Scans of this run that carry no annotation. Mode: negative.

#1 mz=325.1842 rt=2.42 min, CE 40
183.013 7
201.072 43
202.054 3
202.079 100
203.051 3
203.087 99
207.911 3
232.872 3
325.186 17

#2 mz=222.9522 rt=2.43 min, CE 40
59.014 67
61.988 17
69.956 3
74.991 3
126.010 3
141.017 16
153.021 4
180.031 6
201.071 36
202.079 91
203.087 100

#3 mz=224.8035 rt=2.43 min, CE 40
86.864 3
126.905 4
131.093 2
159.881 2
201.072 38
202.057 2
202.079 95
202.978 4
203.087 100
224.804 12

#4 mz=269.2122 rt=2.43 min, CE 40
161.207 2
201.071 40
202.079 100
202.978 3
203.087 99
269.214 4

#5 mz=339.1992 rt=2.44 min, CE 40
65.083 2
92.928 4
183.013 7
201.071 39
202.079 100
202.979 2
203.087 99
240.005 3
330.346 2
339.201 15

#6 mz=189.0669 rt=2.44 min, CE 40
51.420 41
52.741 41
56.276 43
89.225 44
147.033 100
168.579 45

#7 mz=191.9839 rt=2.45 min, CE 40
59.014 100
64.430 42

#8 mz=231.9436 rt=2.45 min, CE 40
61.988 18
146.966 4
201.071 36
202.079 100
202.979 5
203.087 99

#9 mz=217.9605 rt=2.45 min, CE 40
59.014 20
60.017 8
108.133 3
114.957 5
136.038 3
139.098 3
175.997 4
201.072 36
202.079 93
203.053 3
203.087 100

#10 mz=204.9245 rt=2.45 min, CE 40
61.989 8
69.008 3
190.942 3
201.072 40
202.054 3
202.079 100
202.978 4
203.087 98

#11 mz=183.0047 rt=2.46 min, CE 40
50.570 19
71.466 19
104.426 22
117.958 18
167.376 21
183.006 100

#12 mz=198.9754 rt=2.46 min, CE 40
56.282 85
59.181 78
102.578 76
143.219 74
180.981 100
192.005 71

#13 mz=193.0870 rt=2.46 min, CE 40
57.893 42
85.054 32
86.832 39
126.538 35
193.088 100

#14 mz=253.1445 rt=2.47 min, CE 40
65.935 3
201.072 36
201.987 3
202.079 100
202.977 5
203.087 91
209.155 3

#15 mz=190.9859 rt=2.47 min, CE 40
57.014 77
74.392 83
87.623 74
95.187 80
96.864 80
115.470 68
145.081 100
146.522 66
158.293 80

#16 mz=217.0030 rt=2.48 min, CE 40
59.014 22
60.017 4
74.921 3
114.958 3
158.948 4
201.072 37
202.079 98
203.087 100

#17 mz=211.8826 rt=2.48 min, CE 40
59.014 4
64.970 5
97.874 2
126.905 22
130.087 35
151.942 2
196.967 3
201.071 34
202.079 100
203.087 94

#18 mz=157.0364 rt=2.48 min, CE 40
59.014 100
63.909 26
112.922 49
126.055 28
157.040 75

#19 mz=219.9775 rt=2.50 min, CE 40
50.940 3
61.988 54
64.942 3
201.072 37
202.079 100
203.087 93

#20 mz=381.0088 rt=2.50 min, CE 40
59.014 8
133.848 3
174.993 4
201.072 34
202.079 94
203.087 100
216.224 3
217.003 15

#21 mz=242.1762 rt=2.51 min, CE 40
201.072 37
202.079 93
202.978 4
203.052 4
203.087 100
225.869 3

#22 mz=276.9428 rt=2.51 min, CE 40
60.909 3
79.913 4
176.929 10
201.032 3
201.072 40
202.079 100
203.087 99
250.747 3
264.001 3

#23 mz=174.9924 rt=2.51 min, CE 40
50.708 96
89.779 99
124.094 100
156.946 99

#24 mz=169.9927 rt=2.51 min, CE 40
53.617 85
55.485 99
72.185 82
81.259 94
108.372 82
109.011 84
113.465 93
120.279 100

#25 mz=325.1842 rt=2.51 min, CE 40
78.993 3
101.929 3
102.138 3
183.012 9
201.072 39
202.079 92
203.087 100
325.184 11

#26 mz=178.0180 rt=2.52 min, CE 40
82.316 93
92.040 100
119.836 96
139.594 93
175.812 85

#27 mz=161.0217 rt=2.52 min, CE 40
66.010 30
116.929 66
118.016 42
145.027 30
161.022 100

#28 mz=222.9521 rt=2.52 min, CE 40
59.014 86
61.988 20
65.997 3
74.991 4
126.010 4
141.017 20
149.010 4
180.031 10
201.071 29
202.079 85
202.977 4
203.087 100

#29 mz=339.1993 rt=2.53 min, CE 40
74.082 2
92.928 4
183.012 6
201.072 30
202.079 94
202.978 3
203.087 100
339.198 12

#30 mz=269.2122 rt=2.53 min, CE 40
201.072 42
202.079 100
203.031 3
203.087 99
234.128 3
259.323 2
269.214 5

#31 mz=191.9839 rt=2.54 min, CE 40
53.852 89
59.014 100
93.633 78
117.333 90
179.615 93

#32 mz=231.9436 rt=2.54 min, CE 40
61.988 15
137.930 3
146.966 4
201.071 39
201.888 3
202.079 97
202.978 3
203.087 100

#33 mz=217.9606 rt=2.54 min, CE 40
59.014 19
60.017 11
114.958 3
175.996 4
201.072 37
202.079 100
203.053 3
203.061 4
203.087 100

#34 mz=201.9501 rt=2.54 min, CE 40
59.014 100
61.989 23

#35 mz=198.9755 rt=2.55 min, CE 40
62.390 85
65.654 63
74.503 71
77.973 75
86.547 83
99.297 77
116.973 100
152.759 72
158.346 83

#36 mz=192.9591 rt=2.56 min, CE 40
50.482 80
50.564 82
51.142 87
62.668 92
116.235 83
169.178 100

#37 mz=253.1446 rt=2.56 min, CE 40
200.981 2
201.071 39
202.079 100
202.977 4
203.087 95

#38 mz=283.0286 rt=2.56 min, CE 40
52.016 3
59.014 8
118.970 3
196.120 3
201.025 4
201.072 41
202.079 100
202.978 4
203.087 98
212.164 3

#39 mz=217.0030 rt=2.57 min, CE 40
59.014 20
60.017 8
61.989 4
114.958 4
158.947 5
174.992 4
175.996 4
201.071 46
202.079 100
203.087 98

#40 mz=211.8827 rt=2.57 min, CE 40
59.014 4
64.971 3
126.905 22
146.098 3
152.915 3
201.071 32
202.056 6
202.079 97
203.052 3
203.087 100

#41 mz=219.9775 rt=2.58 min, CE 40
57.019 3
58.977 2
60.070 2
61.988 55
72.912 3
201.071 40
202.079 100
203.087 97

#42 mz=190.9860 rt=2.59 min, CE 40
50.970 92
60.571 89
62.724 88
87.257 86
93.828 98
112.454 99
131.973 99
145.750 100
166.038 88

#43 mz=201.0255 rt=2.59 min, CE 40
59.014 100
60.991 13
61.988 22
77.887 16
93.917 16

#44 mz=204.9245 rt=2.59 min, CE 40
61.989 8
69.071 3
70.021 2
119.947 4
201.072 34
202.079 96
203.087 100

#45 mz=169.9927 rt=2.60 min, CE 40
52.670 100
55.065 95
120.921 89
129.866 84

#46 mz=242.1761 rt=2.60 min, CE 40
59.041 3
61.989 6
201.072 41
202.079 100
202.977 4
203.087 86
242.176 4

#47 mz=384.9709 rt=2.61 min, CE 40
201.072 37
202.079 98
203.087 100
331.163 3

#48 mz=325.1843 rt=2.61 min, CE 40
104.090 3
183.012 8
201.071 36
202.079 96
202.978 4
203.052 3
203.087 100
217.854 3
325.183 14

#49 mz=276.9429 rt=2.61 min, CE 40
174.222 3
176.930 6
201.071 40
202.079 90
203.087 100

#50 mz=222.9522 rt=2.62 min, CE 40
59.014 73
61.988 11
93.001 3
126.010 3
141.017 20
149.011 3
161.021 3
180.032 9
201.072 42
202.079 90
203.053 3
203.087 100

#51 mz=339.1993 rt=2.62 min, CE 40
69.932 2
71.965 2
149.046 2
183.012 8
201.072 39
202.056 5
202.079 89
202.979 3
203.053 3
203.087 100
255.080 2
339.200 14

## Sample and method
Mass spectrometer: Thermo Orbitrap Exploris 120
Sample: run type: pooled QC; method: QC scan range m/z 150-400; material: Colon; chromatography: HILIC; Atlantis Premier BEH Z-HILIC Column (2.1 × 100 mm, 1.7 μm)
Data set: Untargeted metabolomics of the colon tissues from TIGARf/f mice and TIGARf/fVil1-Cre mice
Repository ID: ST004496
